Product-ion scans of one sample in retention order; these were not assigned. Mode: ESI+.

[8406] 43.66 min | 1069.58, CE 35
- mz 1047.896 intens 5
- mz 1038.009 intens 41
- mz 1034.571 intens 7
- mz 1028.512 intens 12
- mz 1027.510 intens 12
- mz 1026.717 intens 9
- mz 1017.683 intens 14
- mz 1015.064 intens 2
- mz 1009.312 intens 8
- mz 1003.472 intens 12
- mz 990.496 intens 9
- mz 988.656 intens 4
- mz 980.849 intens 5
- mz 980.056 intens 12
- mz 977.464 intens 6
- mz 974.084 intens 47
- mz 930.931 intens 4
- mz 883.478 intens 100
- mz 867.086 intens 3
- mz 838.510 intens 2
- mz 811.376 intens 2
- mz 809.616 intens 22
- mz 781.983 intens 7
- mz 755.546 intens 57
- mz 737.618 intens 3
- mz 684.492 intens 28
- mz 656.315 intens 2
- mz 623.414 intens 29
- mz 613.517 intens 12
- mz 559.172 intens 2
- mz 545.747 intens 3
- mz 495.335 intens 14
- mz 467.507 intens 4
- mz 424.033 intens 5
- mz 375.378 intens 5

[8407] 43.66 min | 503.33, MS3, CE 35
- mz 495.158 intens 2
- mz 494.414 intens 17
- mz 491.344 intens 2
- mz 490.373 intens 3
- mz 489.386 intens 100
- mz 480.902 intens 9
- mz 474.551 intens 2
- mz 453.826 intens 14
- mz 446.889 intens 19
- mz 438.008 intens 4
- mz 433.309 intens 3
- mz 425.572 intens 5
- mz 405.329 intens 54
- mz 339.157 intens 4
- mz 183.129 intens 3

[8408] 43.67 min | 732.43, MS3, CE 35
- mz 714.522 intens 10
- mz 601.445 intens 100
- mz 584.221 intens 7
- mz 583.485 intens 2
- mz 573.401 intens 10
- mz 556.080 intens 2
- mz 522.497 intens 3
- mz 502.304 intens 28
- mz 391.350 intens 8
- mz 339.235 intens 14

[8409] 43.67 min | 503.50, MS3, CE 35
- mz 494.698 intens 14
- mz 489.466 intens 100
- mz 453.837 intens 20
- mz 447.130 intens 6
- mz 439.519 intens 2
- mz 421.906 intens 4
- mz 406.167 intens 3
- mz 405.366 intens 37
- mz 391.354 intens 3
- mz 339.206 intens 3
- mz 311.307 intens 2

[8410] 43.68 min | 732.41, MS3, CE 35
- mz 714.555 intens 10
- mz 601.411 intens 100
- mz 584.355 intens 3
- mz 583.521 intens 4
- mz 573.354 intens 9
- mz 556.135 intens 2
- mz 502.256 intens 27
- mz 391.156 intens 5
- mz 339.330 intens 14

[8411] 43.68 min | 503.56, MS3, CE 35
- mz 495.532 intens 2
- mz 494.674 intens 18
- mz 489.553 intens 100
- mz 453.713 intens 8
- mz 446.906 intens 6
- mz 439.253 intens 3
- mz 406.366 intens 4
- mz 405.259 intens 28
- mz 391.550 intens 2
- mz 389.765 intens 2
- mz 339.317 intens 3

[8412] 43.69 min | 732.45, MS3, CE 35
- mz 714.480 intens 10
- mz 601.440 intens 100
- mz 584.503 intens 5
- mz 573.371 intens 16
- mz 556.257 intens 3
- mz 502.385 intens 29
- mz 474.366 intens 2
- mz 433.071 intens 2
- mz 391.332 intens 4
- mz 339.298 intens 15

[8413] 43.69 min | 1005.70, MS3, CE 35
- mz 988.594 intens 56
- mz 987.575 intens 100
- mz 977.706 intens 26
- mz 970.827 intens 11
- mz 969.763 intens 8
- mz 961.844 intens 16
- mz 960.678 intens 16
- mz 959.560 intens 9
- mz 892.455 intens 59
- mz 877.667 intens 30
- mz 842.642 intens 10
- mz 795.296 intens 28
- mz 778.349 intens 11
- mz 777.378 intens 10
- mz 759.381 intens 21
- mz 749.703 intens 6
- mz 743.581 intens 15
- mz 729.556 intens 17
- mz 714.534 intens 37
- mz 712.436 intens 16
- mz 667.323 intens 28
- mz 649.638 intens 8
- mz 615.621 intens 7
- mz 601.427 intens 57
- mz 573.366 intens 11
- mz 554.406 intens 6
- mz 504.371 intens 20
- mz 502.143 intens 10
- mz 486.470 intens 9
- mz 474.359 intens 13
- mz 457.427 intens 6
- mz 405.399 intens 16
- mz 391.331 intens 15
- mz 387.310 intens 8
- mz 369.094 intens 7
- mz 339.413 intens 19

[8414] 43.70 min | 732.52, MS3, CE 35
- mz 714.536 intens 5
- mz 601.448 intens 100
- mz 600.543 intens 3
- mz 584.134 intens 10
- mz 573.504 intens 12
- mz 555.996 intens 4
- mz 522.309 intens 4
- mz 502.320 intens 21
- mz 474.355 intens 2
- mz 391.132 intens 10
- mz 339.136 intens 12

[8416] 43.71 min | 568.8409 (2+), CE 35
- mz 1007.684 intens 3
- mz 1006.561 intens 11
- mz 1005.602 intens 19
- mz 907.643 intens 7
- mz 906.540 intens 17
- mz 744.554 intens 6
- mz 743.475 intens 13
- mz 734.485 intens 4
- mz 733.449 intens 26
- mz 732.426 intens 54
- mz 616.475 intens 2
- mz 615.420 intens 5
- mz 601.326 intens 6
- mz 559.997 intens 5
- mz 546.029 intens 4
- mz 522.344 intens 3
- mz 503.964 intens 50
- mz 503.347 intens 100
- mz 489.560 intens 21
- mz 454.928 intens 2
- mz 453.949 intens 16
- mz 406.336 intens 8
- mz 405.283 intens 40
- mz 394.218 intens 4

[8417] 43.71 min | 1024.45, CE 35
- mz 1006.279 intens 11
- mz 1005.197 intens 9
- mz 1004.283 intens 11
- mz 1002.271 intens 17
- mz 999.317 intens 14
- mz 992.546 intens 18
- mz 987.851 intens 42
- mz 973.009 intens 4
- mz 968.252 intens 11
- mz 935.109 intens 42
- mz 914.448 intens 70
- mz 903.988 intens 28
- mz 890.614 intens 21
- mz 884.943 intens 13
- mz 882.892 intens 32
- mz 880.157 intens 100
- mz 876.170 intens 30
- mz 865.705 intens 36
- mz 860.712 intens 12
- mz 764.695 intens 19
- mz 746.343 intens 7
- mz 731.384 intens 6
- mz 713.603 intens 21
- mz 674.004 intens 21
- mz 650.742 intens 6
- mz 612.006 intens 13
- mz 535.247 intens 5
- mz 450.257 intens 10
- mz 440.422 intens 4
- mz 405.274 intens 13
- mz 286.073 intens 19

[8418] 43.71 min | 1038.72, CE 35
- mz 1020.095 intens 31
- mz 1017.410 intens 77
- mz 1002.702 intens 100
- mz 1001.682 intens 48
- mz 975.095 intens 67
- mz 878.048 intens 27
- mz 811.588 intens 16
- mz 790.499 intens 31
- mz 663.091 intens 16
- mz 494.153 intens 60

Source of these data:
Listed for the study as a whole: food metagenome, blank sample
Mass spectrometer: LTQ-FT (Thermo Fisher Scientific)
Sample: food: Yogurt; organism: food metagenome
Data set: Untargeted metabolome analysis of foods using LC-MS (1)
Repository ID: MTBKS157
